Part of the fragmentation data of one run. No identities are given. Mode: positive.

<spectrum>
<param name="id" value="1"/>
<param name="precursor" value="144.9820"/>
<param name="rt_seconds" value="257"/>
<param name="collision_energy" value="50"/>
<mz>43.672 80.953 75.115 66.615 85.687</mz>
<h>100 99 94 88 85</h>
</spectrum>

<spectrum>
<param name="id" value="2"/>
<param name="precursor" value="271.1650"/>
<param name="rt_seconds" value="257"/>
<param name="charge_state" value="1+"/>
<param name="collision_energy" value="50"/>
<mz>228.430 228.399 51.152 110.984 179.826 111.542 74.932</mz>
<h>100 45 24 24 22 21 21</h>
</spectrum>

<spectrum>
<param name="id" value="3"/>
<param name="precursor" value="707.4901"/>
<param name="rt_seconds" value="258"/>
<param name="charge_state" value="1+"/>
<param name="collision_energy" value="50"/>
<mz>228.409 225.301 139.077 362.248 217.356</mz>
<h>100 34 28 28 28</h>
</spectrum>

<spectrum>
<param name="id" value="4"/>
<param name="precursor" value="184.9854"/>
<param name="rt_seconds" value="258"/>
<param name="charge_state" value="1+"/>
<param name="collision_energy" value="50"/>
<mz>140.978 134.987 118.228 60.486 88.947</mz>
<h>100 95 95 88 77</h>
</spectrum>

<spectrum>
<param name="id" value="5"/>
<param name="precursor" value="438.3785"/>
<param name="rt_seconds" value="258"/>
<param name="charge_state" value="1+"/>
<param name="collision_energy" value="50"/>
<mz>405.304 204.088 79.055 326.275</mz>
<h>100 93 89 87</h>
</spectrum>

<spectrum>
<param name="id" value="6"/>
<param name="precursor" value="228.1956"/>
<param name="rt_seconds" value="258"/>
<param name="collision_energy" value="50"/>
<mz>76.352 57.782 69.572 149.867 52.995 122.189 102.357</mz>
<h>100 95 92 91 90 88 78</h>
</spectrum>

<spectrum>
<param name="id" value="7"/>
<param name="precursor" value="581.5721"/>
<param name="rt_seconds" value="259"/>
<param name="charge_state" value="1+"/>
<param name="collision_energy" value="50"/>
<mz>228.404 282.279 361.587 175.208 87.273 420.233</mz>
<h>100 39 39 39 36 36</h>
</spectrum>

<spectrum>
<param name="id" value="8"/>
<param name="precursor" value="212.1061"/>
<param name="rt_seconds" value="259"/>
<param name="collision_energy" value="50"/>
<mz>58.065 108.143 59.897 140.903</mz>
<h>100 26 25 24</h>
</spectrum>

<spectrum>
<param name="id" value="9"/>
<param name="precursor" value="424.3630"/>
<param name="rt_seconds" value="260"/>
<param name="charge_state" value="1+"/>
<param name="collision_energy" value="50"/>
<mz>332.726 341.267 60.045 170.166 133.951</mz>
<h>100 92 87 84 82</h>
</spectrum>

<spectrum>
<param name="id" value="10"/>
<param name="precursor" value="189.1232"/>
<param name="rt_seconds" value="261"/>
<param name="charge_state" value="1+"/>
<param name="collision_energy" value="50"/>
<mz>65.017 75.979 67.922 165.140 189.122 75.884 145.948 103.882 53.034 136.082</mz>
<h>100 100 97 95 95 93 92 91 91 87</h>
</spectrum>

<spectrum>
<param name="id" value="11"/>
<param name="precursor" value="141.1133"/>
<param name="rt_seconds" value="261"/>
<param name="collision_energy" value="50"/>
<mz>52.454 119.613</mz>
<h>100 96</h>
</spectrum>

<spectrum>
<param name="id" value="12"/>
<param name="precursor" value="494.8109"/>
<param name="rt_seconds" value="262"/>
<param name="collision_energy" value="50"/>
<mz>143.956 430.154 94.957 146.964 210.097 193.104 69.953</mz>
<h>100 97 93 89 87 85 78</h>
</spectrum>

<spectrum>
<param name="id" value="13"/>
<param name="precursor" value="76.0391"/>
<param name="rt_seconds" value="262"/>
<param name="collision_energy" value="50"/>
<mz>61.976 69.619 47.144 40.734</mz>
<h>100 95 95 87</h>
</spectrum>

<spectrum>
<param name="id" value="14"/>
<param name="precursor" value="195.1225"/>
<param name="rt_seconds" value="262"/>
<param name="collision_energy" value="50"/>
<mz>139.203 116.617 91.182 47.351 81.954</mz>
<h>100 91 86 85 84</h>
</spectrum>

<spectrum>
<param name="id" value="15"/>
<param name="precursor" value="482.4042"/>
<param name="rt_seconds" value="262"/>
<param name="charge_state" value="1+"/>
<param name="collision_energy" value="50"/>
<mz>92.908 260.117 129.962 98.038 127.902 233.866 448.157 381.955 186.177 118.109</mz>
<h>100 94 92 86 85 85 83 83 83 82</h>
</spectrum>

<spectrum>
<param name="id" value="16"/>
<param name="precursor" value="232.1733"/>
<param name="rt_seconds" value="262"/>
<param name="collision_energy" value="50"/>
<mz>228.405 228.436 156.369 59.478 72.899 153.986 70.546 131.918</mz>
<h>100 40 23 21 20 20 19 19</h>
</spectrum>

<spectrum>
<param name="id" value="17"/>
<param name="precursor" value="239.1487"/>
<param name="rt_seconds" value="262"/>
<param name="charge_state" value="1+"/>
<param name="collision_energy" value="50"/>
<mz>228.412 134.021 134.465 102.168 102.179 97.056</mz>
<h>100 17 17 16 15 15</h>
</spectrum>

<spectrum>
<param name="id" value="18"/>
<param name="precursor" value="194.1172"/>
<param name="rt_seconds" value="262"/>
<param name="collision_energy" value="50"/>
<mz>176.356 174.827 77.639 136.548 182.114</mz>
<h>100 84 79 74 69</h>
</spectrum>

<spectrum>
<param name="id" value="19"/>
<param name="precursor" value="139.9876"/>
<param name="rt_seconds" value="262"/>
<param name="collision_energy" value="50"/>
<mz>76.633 121.892 74.388 63.311</mz>
<h>100 99 97 89</h>
</spectrum>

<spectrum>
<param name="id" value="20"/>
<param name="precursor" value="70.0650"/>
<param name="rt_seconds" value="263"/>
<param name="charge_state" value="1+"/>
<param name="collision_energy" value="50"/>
<mz>70.065 43.041</mz>
<h>100 3</h>
</spectrum>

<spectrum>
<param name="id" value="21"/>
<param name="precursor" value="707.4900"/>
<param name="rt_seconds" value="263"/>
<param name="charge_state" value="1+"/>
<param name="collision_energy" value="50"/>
<mz>228.424 306.370 162.598 136.334</mz>
<h>100 27 27 25</h>
</spectrum>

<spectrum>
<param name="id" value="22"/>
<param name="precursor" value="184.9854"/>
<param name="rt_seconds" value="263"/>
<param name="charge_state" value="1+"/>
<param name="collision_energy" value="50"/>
<mz>53.891 68.087 52.674</mz>
<h>100 89 79</h>
</spectrum>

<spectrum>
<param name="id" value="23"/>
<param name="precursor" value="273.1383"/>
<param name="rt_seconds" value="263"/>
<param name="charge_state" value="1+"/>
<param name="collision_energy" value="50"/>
<mz>228.417 167.073 96.236 178.361 196.399 262.619</mz>
<h>100 5 5 5 5 5</h>
</spectrum>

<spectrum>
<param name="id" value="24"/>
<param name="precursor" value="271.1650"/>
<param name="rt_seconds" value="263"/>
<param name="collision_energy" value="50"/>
<mz>186.873 136.857 51.999 115.929 164.863 72.014</mz>
<h>100 98 94 87 84 83</h>
</spectrum>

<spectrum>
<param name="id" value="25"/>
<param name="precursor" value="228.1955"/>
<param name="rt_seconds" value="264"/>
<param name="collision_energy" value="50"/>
<mz>193.881 226.312 77.711 50.608 155.789 94.544 195.421</mz>
<h>100 85 85 82 81 81 72</h>
</spectrum>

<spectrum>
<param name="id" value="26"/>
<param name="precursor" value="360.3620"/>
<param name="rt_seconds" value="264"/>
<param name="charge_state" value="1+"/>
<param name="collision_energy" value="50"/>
<mz>228.418 104.877 81.794 227.717 74.545 72.422 193.526</mz>
<h>100 30 30 30 28 27 24</h>
</spectrum>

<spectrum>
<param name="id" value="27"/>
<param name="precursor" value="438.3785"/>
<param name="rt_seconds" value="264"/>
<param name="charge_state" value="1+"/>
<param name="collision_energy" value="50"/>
<mz>228.425 138.427 227.548 92.900 91.521</mz>
<h>100 48 43 42 39</h>
</spectrum>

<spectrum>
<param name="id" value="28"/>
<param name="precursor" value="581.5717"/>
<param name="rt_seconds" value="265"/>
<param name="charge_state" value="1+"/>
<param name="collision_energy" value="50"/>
<mz>228.426 253.167 253.540 80.084 181.835 67.441 101.465 173.423</mz>
<h>100 42 38 37 36 36 35 31</h>
</spectrum>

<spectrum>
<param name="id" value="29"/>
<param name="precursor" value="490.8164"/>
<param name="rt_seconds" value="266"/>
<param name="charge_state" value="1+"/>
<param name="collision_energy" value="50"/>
<mz>228.424 228.393 362.977 385.323 153.251 97.194</mz>
<h>100 10 6 6 6 5</h>
</spectrum>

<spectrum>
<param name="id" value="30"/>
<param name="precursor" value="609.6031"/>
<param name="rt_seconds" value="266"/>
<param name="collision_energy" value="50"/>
<mz>259.236 510.051 270.250 330.040</mz>
<h>100 98 94 92</h>
</spectrum>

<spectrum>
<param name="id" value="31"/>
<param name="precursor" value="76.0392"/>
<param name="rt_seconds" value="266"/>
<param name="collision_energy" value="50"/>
<mz>67.709 45.332 56.524 40.845</mz>
<h>100 96 91 89</h>
</spectrum>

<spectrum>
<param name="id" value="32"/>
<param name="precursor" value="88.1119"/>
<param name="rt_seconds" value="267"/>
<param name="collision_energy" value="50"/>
<mz>46.065</mz>
<h>100</h>
</spectrum>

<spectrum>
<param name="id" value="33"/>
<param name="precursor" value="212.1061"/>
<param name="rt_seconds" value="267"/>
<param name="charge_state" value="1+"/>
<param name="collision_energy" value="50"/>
<mz>58.065 50.097 48.647 48.644</mz>
<h>100 66 60 57</h>
</spectrum>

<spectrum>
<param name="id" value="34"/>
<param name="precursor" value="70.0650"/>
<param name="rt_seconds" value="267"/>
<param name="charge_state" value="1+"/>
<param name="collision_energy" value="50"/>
<mz>70.065 63.500</mz>
<h>100 2</h>
</spectrum>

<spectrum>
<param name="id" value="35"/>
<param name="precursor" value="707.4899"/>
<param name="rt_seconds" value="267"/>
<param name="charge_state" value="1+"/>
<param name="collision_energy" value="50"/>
<mz>228.432 228.402 200.955 118.750 98.330 419.932</mz>
<h>100 92 43 40 38 38</h>
</spectrum>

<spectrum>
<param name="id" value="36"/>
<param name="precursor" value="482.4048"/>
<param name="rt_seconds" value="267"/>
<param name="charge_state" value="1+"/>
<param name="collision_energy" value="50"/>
<mz>228.431 228.402 89.060 78.740 80.102 67.224 113.288 231.875 53.798</mz>
<h>100 69 54 50 49 47 47 43 42</h>
</spectrum>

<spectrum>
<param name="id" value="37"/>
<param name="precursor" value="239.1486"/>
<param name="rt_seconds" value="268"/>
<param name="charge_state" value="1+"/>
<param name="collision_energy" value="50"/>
<mz>228.406 228.433 56.700</mz>
<h>100 49 40</h>
</spectrum>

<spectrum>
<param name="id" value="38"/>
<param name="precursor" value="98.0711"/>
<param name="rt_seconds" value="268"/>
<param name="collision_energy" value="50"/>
<mz>98.071 72.002 68.611 82.581 41.032</mz>
<h>100 38 35 34 33</h>
</spectrum>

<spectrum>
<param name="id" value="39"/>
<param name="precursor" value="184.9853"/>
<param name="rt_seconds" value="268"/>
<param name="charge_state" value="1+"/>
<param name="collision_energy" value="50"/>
<mz>87.073 57.746 77.524</mz>
<h>100 96 92</h>
</spectrum>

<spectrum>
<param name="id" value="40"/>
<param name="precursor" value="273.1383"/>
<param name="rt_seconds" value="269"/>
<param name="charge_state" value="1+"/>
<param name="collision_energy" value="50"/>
<mz>228.418 167.073 57.651 257.381 61.898 104.750</mz>
<h>100 20 12 12 12 11</h>
</spectrum>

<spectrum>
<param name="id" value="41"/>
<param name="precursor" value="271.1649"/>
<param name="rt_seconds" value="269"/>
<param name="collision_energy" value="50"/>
<mz>110.145 147.032 131.176 136.173</mz>
<h>100 92 88 86</h>
</spectrum>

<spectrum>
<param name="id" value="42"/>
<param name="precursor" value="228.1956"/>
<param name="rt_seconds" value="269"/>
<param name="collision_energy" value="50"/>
<mz>101.116 210.748</mz>
<h>100 88</h>
</spectrum>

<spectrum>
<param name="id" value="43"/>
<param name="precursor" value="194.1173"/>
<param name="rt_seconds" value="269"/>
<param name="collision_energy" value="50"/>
<mz>100.266 118.535 81.221 163.778</mz>
<h>100 99 90 85</h>
</spectrum>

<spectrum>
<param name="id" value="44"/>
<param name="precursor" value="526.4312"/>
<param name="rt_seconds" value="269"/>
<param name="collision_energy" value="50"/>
<mz>342.225 289.945 82.093 215.795</mz>
<h>100 91 77 76</h>
</spectrum>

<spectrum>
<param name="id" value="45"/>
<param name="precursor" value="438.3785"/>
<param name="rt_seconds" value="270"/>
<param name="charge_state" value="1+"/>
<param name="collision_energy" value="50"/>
<mz>228.402 228.435 190.065 108.515 95.109 53.250</mz>
<h>100 78 13 12 12 11</h>
</spectrum>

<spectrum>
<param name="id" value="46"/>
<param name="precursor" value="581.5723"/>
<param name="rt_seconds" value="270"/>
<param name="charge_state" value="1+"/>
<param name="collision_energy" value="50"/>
<mz>282.279 67.012 412.684 483.932</mz>
<h>100 68 65 59</h>
</spectrum>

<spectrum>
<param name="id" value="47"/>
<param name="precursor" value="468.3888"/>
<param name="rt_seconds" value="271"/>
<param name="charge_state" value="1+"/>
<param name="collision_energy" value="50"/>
<mz>228.433 228.402 462.605 249.049 53.195</mz>
<h>100 78 37 28 27</h>
</spectrum>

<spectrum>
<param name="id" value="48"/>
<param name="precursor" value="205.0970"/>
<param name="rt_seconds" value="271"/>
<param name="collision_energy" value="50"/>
<mz>145.167 51.937 112.675 114.585</mz>
<h>100 94 89 88</h>
</spectrum>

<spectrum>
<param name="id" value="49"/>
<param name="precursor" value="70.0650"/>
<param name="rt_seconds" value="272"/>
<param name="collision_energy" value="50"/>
<mz>70.065 48.801</mz>
<h>100 3</h>
</spectrum>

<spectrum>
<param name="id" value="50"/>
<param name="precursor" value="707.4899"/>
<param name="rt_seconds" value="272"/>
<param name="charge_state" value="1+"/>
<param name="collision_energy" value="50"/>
<mz>611.800 268.247 475.680 470.480</mz>
<h>100 91 88 85</h>
</spectrum>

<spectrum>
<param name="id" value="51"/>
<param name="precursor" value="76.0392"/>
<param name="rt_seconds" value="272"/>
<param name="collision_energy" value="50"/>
<mz>56.955 67.947 44.443 44.319 64.419 43.834</mz>
<h>100 92 91 90 88 86</h>
</spectrum>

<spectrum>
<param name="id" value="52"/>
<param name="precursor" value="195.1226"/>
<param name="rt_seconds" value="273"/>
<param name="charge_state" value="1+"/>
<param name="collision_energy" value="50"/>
<mz>122.556 53.993 72.603 180.278 164.432 60.784</mz>
<h>100 100 97 96 94 86</h>
</spectrum>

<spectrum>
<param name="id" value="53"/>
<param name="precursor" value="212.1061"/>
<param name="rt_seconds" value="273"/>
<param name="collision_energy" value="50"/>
<mz>58.065 75.215 79.840 98.363 79.216 98.827</mz>
<h>100 52 52 50 48 47</h>
</spectrum>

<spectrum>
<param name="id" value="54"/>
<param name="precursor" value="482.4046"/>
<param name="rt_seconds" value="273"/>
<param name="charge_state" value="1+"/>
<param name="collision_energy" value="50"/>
<mz>191.206 136.131 299.010 93.065 428.436 71.966 141.974</mz>
<h>100 95 88 86 83 82 75</h>
</spectrum>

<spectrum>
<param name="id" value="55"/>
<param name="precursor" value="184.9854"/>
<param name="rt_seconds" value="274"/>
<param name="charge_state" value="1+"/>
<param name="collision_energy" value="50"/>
<mz>103.440 58.251 154.257 44.410 83.405 128.318 162.205 171.177</mz>
<h>100 94 90 88 86 86 78 76</h>
</spectrum>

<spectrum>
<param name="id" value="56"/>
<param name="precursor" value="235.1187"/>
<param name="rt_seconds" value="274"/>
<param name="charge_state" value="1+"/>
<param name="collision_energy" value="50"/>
<mz>110.071 235.122 114.049 65.940 107.049 62.090</mz>
<h>100 74 72 67 66 65</h>
</spectrum>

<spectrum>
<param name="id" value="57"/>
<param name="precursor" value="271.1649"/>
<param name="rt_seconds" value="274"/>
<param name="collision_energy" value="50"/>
<mz>228.417 228.391 83.254 55.984 68.209 145.545 79.889 250.716 91.370 83.297</mz>
<h>100 8 6 5 5 5 5 5 5 5</h>
</spectrum>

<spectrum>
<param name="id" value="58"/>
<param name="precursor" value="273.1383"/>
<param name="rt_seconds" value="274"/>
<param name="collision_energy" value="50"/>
<mz>228.420 180.080 74.283 261.248 242.289 65.833</mz>
<h>100 58 40 40 35 32</h>
</spectrum>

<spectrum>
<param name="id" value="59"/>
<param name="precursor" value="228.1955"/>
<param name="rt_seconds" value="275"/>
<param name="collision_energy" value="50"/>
<mz>67.093 50.678 133.126</mz>
<h>100 91 87</h>
</spectrum>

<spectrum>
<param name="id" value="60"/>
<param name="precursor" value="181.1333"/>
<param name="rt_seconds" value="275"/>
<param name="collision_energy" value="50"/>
<mz>80.864 133.440 110.923 145.763 44.145 145.781 64.944 64.606 69.037</mz>
<h>100 95 86 85 77 71 71 65 65</h>
</spectrum>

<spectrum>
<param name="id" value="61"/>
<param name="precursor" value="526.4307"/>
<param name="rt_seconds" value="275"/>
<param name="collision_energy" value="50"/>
<mz>228.419 100.254 416.721 219.611 364.201 56.299 121.233</mz>
<h>100 26 22 21 21 20 19</h>
</spectrum>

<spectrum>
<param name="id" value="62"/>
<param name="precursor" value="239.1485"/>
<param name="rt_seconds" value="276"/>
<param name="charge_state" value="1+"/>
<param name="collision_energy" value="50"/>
<mz>228.428 86.806 94.194 178.068 168.267 52.878 74.380</mz>
<h>100 50 47 46 43 39 37</h>
</spectrum>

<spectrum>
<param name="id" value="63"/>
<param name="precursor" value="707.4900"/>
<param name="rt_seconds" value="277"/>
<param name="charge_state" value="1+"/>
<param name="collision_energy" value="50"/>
<mz>228.418 527.207 212.443 147.807 128.999 84.147 81.484 88.701</mz>
<h>100 25 21 21 19 19 19 19</h>
</spectrum>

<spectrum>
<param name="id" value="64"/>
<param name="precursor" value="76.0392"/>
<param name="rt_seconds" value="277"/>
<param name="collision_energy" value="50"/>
<mz>48.666 68.150 67.298</mz>
<h>100 81 75</h>
</spectrum>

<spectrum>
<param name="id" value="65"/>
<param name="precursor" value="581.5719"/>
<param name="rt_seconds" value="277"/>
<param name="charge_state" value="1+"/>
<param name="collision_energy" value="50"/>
<mz>228.418 282.276 126.376 314.189 227.168 147.484 202.476</mz>
<h>100 12 9 9 9 9 8</h>
</spectrum>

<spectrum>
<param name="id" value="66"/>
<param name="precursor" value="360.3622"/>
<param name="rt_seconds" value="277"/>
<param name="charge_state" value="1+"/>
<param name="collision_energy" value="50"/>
<mz>228.417 91.055 65.375 97.370 352.206 110.647 143.790</mz>
<h>100 6 5 5 5 5 4</h>
</spectrum>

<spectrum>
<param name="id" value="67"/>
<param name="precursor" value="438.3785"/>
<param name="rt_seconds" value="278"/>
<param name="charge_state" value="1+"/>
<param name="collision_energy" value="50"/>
<mz>228.429 228.405 90.498 377.062 83.160 252.665 91.703 103.536 91.762</mz>
<h>100 66 58 57 50 50 47 47 46</h>
</spectrum>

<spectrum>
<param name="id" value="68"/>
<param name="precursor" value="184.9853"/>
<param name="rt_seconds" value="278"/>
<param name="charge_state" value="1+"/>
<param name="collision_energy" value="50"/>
<mz>88.233 62.898 157.911 107.478 68.781</mz>
<h>100 80 80 71 68</h>
</spectrum>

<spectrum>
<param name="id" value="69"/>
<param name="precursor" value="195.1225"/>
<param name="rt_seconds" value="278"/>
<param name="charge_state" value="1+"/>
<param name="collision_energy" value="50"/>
<mz>114.924 98.060 70.917 60.040 187.970 81.905 63.996 160.122 58.033 104.048</mz>
<h>100 94 83 80 77 73 71 70 70 70</h>
</spectrum>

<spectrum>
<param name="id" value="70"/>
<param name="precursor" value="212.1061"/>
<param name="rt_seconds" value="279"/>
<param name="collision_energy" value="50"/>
<mz>58.065 51.903 104.868 76.978 91.077</mz>
<h>100 75 74 67 67</h>
</spectrum>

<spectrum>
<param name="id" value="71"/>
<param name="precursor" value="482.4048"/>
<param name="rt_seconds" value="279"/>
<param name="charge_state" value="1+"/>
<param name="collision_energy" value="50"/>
<mz>228.430 228.401 260.542 85.544 104.093</mz>
<h>100 64 46 46 36</h>
</spectrum>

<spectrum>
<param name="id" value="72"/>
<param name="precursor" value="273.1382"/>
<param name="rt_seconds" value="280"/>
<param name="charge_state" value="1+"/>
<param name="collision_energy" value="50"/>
<mz>180.082 244.903 95.860 164.003</mz>
<h>100 43 37 36</h>
</spectrum>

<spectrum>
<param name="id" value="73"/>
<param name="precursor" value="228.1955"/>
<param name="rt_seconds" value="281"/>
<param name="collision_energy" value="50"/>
<mz>84.081 54.653 111.652</mz>
<h>100 90 81</h>
</spectrum>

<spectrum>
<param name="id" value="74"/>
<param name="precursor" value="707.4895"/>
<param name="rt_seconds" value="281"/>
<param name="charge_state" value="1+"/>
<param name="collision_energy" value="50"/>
<mz>228.416 313.912 120.440 74.720</mz>
<h>100 49 37 36</h>
</spectrum>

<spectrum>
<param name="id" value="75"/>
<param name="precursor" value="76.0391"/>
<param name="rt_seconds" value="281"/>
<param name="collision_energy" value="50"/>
<mz>69.435 51.317</mz>
<h>100 79</h>
</spectrum>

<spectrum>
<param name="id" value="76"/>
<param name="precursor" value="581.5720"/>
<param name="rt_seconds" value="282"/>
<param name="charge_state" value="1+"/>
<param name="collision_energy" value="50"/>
<mz>228.418 400.663 78.325 97.160 167.350 324.658 62.615</mz>
<h>100 19 18 17 17 17 16</h>
</spectrum>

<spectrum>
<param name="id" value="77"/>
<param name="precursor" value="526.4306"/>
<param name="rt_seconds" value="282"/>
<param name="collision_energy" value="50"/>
<mz>93.912 217.265 354.726 298.897</mz>
<h>100 92 80 74</h>
</spectrum>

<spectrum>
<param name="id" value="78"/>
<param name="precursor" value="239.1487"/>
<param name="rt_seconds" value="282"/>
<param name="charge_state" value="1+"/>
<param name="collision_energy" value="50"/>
<mz>160.969 160.988 124.116 56.064</mz>
<h>100 96 92 92</h>
</spectrum>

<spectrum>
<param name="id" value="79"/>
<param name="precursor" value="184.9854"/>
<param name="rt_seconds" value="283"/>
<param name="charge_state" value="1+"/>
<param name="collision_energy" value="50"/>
<mz>61.399 56.731 145.869 76.427</mz>
<h>100 100 99 93</h>
</spectrum>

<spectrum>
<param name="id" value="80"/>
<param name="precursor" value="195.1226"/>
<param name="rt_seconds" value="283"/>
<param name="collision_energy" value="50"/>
<mz>47.431 86.259 53.140 47.033 186.516</mz>
<h>100 95 87 80 79</h>
</spectrum>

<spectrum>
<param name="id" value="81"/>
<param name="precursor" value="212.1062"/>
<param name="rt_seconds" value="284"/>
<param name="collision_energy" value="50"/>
<mz>58.065 189.942 101.951 154.949</mz>
<h>100 48 46 45</h>
</spectrum>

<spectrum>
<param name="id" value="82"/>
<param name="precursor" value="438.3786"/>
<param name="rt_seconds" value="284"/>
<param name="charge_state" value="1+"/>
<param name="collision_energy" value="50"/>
<mz>228.425 357.147 121.236 59.451</mz>
<h>100 62 59 57</h>
</spectrum>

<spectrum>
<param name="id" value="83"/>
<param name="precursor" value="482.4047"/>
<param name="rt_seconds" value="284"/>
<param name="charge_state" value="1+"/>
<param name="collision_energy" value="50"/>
<mz>228.416 196.312 52.106 387.282 119.787</mz>
<h>100 44 43 40 38</h>
</spectrum>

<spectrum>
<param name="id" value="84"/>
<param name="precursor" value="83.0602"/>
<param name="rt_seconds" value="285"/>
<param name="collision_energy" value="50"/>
<mz>83.060 45.776</mz>
<h>100 24</h>
</spectrum>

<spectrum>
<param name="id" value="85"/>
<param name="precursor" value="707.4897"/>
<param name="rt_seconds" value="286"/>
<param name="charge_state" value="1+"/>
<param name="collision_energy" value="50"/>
<mz>443.670 546.727 627.051 447.895 89.948</mz>
<h>100 100 95 90 82</h>
</spectrum>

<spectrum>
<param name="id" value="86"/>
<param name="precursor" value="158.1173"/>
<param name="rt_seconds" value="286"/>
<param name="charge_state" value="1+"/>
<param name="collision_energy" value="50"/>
<mz>98.817</mz>
<h>100</h>
</spectrum>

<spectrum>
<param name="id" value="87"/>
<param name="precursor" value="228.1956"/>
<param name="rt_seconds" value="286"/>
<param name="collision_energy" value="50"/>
<mz>93.788 70.306 160.830 73.073</mz>
<h>100 95 88 82</h>
</spectrum>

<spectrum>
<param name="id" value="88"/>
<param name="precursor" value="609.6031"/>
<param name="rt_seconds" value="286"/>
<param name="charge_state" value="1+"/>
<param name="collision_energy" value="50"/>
<mz>228.412 79.120 155.637 67.870 110.697 175.356 71.688 74.459</mz>
<h>100 13 13 13 12 12 12 11</h>
</spectrum>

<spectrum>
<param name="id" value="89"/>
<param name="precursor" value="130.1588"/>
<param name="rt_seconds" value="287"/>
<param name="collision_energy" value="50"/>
<mz>84.044 84.081 127.222</mz>
<h>100 40 15</h>
</spectrum>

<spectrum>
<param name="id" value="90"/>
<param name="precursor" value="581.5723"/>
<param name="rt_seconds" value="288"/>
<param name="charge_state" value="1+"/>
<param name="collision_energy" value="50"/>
<mz>228.421 112.797 66.472 124.405 85.768 68.967 101.966 64.332</mz>
<h>100 25 23 23 22 22 22 21</h>
</spectrum>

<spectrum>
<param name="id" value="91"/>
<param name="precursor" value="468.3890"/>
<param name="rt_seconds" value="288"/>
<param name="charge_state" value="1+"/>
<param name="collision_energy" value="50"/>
<mz>228.429 228.402 78.200 152.163 64.337 240.837</mz>
<h>100 96 42 42 41 41</h>
</spectrum>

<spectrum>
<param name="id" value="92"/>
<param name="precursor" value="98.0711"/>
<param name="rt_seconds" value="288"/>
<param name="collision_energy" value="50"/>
<mz>98.071 78.118</mz>
<h>100 39</h>
</spectrum>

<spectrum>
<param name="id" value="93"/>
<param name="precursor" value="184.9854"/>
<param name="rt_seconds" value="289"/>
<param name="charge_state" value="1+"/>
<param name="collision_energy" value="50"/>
<mz>142.612 159.825 103.354 125.901 68.126 147.480</mz>
<h>100 95 93 78 75 75</h>
</spectrum>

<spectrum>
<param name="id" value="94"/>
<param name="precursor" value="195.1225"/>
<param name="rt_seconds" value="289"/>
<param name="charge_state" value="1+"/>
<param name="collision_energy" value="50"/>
<mz>132.579 53.984 48.232 52.946</mz>
<h>100 96 94 89</h>
</spectrum>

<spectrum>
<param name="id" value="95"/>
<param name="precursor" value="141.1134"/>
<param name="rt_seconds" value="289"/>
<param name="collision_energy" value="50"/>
<mz>42.091 68.659</mz>
<h>100 91</h>
</spectrum>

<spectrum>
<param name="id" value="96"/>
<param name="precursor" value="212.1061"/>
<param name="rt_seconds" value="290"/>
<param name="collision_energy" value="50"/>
<mz>58.065 117.872 60.706 167.639 175.338 207.517 134.777 169.860 68.353</mz>
<h>100 58 57 51 51 50 49 46 46</h>
</spectrum>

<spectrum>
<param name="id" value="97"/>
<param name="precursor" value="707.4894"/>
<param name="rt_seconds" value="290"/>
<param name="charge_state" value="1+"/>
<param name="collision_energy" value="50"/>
<mz>385.072 518.419 236.275 445.244 90.124</mz>
<h>100 95 79 74 72</h>
</spectrum>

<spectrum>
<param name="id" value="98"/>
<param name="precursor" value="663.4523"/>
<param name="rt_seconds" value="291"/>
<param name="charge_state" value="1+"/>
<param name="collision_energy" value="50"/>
<mz>617.804 658.268 366.955 447.762 327.072</mz>
<h>100 95 89 84 82</h>
</spectrum>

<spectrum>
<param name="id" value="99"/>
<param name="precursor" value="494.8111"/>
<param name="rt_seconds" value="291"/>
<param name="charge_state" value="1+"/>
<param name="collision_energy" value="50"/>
<mz>228.421 79.766 257.250 138.604 71.893 245.415 57.880 88.900 413.553 120.178</mz>
<h>100 32 31 30 30 29 28 28 27 27</h>
</spectrum>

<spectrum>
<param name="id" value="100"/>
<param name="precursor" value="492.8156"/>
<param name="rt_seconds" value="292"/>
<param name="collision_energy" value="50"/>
<mz>433.038 169.163 62.014 325.890</mz>
<h>100 97 97 90</h>
</spectrum>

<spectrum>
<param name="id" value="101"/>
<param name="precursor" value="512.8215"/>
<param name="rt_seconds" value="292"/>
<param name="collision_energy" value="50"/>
<mz>228.427 494.001 56.377 63.036 74.251 55.027 74.656 399.562 80.621</mz>
<h>100 11 9 9 9 9 8 7 7</h>
</spectrum>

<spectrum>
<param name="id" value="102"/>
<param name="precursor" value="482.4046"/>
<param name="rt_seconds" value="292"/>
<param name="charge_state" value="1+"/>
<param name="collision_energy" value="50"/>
<mz>228.432 228.400 251.627 77.937 63.882 367.256 147.679 119.801 131.105</mz>
<h>100 72 13 12 12 12 12 11 11</h>
</spectrum>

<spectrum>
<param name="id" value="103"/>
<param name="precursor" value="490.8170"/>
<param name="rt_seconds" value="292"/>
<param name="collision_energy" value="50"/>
<mz>244.041 72.988 78.890 57.078</mz>
<h>100 98 96 89</h>
</spectrum>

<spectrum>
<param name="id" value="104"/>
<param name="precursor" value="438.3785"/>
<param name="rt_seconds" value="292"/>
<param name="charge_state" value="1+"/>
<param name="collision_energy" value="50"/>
<mz>228.432 228.400 200.299</mz>
<h>100 71 11</h>
</spectrum>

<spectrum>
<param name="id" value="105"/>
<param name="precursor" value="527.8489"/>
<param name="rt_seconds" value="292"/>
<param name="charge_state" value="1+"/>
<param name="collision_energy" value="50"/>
<mz>228.422 61.570 153.927 73.146 63.747 118.225 129.544 135.566</mz>
<h>100 36 32 31 30 30 30 28</h>
</spectrum>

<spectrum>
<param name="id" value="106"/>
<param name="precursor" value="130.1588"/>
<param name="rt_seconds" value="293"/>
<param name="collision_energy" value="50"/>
<mz>84.044 84.081 69.505 64.126</mz>
<h>100 44 36 27</h>
</spectrum>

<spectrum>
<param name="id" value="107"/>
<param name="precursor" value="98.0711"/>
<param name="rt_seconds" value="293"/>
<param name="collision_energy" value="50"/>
<mz>98.071 43.030 68.406 48.952 91.806 43.407</mz>
<h>100 59 53 49 45 42</h>
</spectrum>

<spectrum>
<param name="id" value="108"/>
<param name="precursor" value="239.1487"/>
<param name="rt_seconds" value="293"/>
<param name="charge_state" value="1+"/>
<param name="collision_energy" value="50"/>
<mz>228.407 223.884 84.049 115.560 108.589 65.183 128.939 101.602</mz>
<h>100 44 44 41 37 37 36 36</h>
</spectrum>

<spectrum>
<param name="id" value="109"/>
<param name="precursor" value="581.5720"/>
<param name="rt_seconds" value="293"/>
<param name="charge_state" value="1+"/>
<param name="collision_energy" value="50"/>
<mz>228.427 282.283 136.794 263.098 334.674 188.735 106.639</mz>
<h>100 52 43 41 40 38 35</h>
</spectrum>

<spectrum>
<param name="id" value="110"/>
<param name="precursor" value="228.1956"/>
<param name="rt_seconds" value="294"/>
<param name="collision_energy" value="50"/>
<mz>87.514 149.201 105.357</mz>
<h>100 93 92</h>
</spectrum>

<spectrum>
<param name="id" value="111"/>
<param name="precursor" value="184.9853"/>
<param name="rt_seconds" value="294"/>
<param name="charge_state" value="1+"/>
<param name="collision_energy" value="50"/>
<mz>115.547 77.385 81.200 148.259 82.155 80.338 152.703 142.253</mz>
<h>100 88 87 87 81 81 80 79</h>
</spectrum>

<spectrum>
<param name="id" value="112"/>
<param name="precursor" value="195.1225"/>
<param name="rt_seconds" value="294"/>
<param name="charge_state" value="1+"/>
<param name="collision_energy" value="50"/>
<mz>82.586 149.768 55.527 44.080 135.905</mz>
<h>100 98 95 81 74</h>
</spectrum>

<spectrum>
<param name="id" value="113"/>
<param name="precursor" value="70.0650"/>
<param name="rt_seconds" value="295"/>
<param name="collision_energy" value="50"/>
<mz>70.065 45.149</mz>
<h>100 3</h>
</spectrum>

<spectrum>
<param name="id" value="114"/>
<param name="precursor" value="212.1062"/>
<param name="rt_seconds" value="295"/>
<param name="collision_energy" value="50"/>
<mz>58.065 148.972</mz>
<h>100 80</h>
</spectrum>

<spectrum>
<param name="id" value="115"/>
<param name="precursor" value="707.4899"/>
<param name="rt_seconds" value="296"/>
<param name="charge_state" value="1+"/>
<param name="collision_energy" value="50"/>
<mz>410.898 280.327 102.073 209.899 86.063</mz>
<h>100 99 93 90 84</h>
</spectrum>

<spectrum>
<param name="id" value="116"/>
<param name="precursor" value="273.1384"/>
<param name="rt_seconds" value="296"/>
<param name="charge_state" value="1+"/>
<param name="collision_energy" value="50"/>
<mz>195.768 146.932 180.081 201.762</mz>
<h>100 96 89 77</h>
</spectrum>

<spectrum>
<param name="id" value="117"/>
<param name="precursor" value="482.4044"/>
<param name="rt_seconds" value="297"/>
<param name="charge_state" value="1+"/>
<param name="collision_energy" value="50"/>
<mz>228.406 228.437 52.581 64.276 252.671 462.117 423.949 302.362 106.651 75.707</mz>
<h>100 40 25 24 22 22 22 21 21 21</h>
</spectrum>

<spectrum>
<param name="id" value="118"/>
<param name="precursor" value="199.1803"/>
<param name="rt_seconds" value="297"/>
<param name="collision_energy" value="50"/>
<mz>52.510 62.854 137.048 45.120 188.077 52.528 78.651 74.051 104.437 138.404</mz>
<h>100 99 97 95 92 88 87 86 84 81</h>
</spectrum>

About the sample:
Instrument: Thermo Orbitrap Exploris 240
Run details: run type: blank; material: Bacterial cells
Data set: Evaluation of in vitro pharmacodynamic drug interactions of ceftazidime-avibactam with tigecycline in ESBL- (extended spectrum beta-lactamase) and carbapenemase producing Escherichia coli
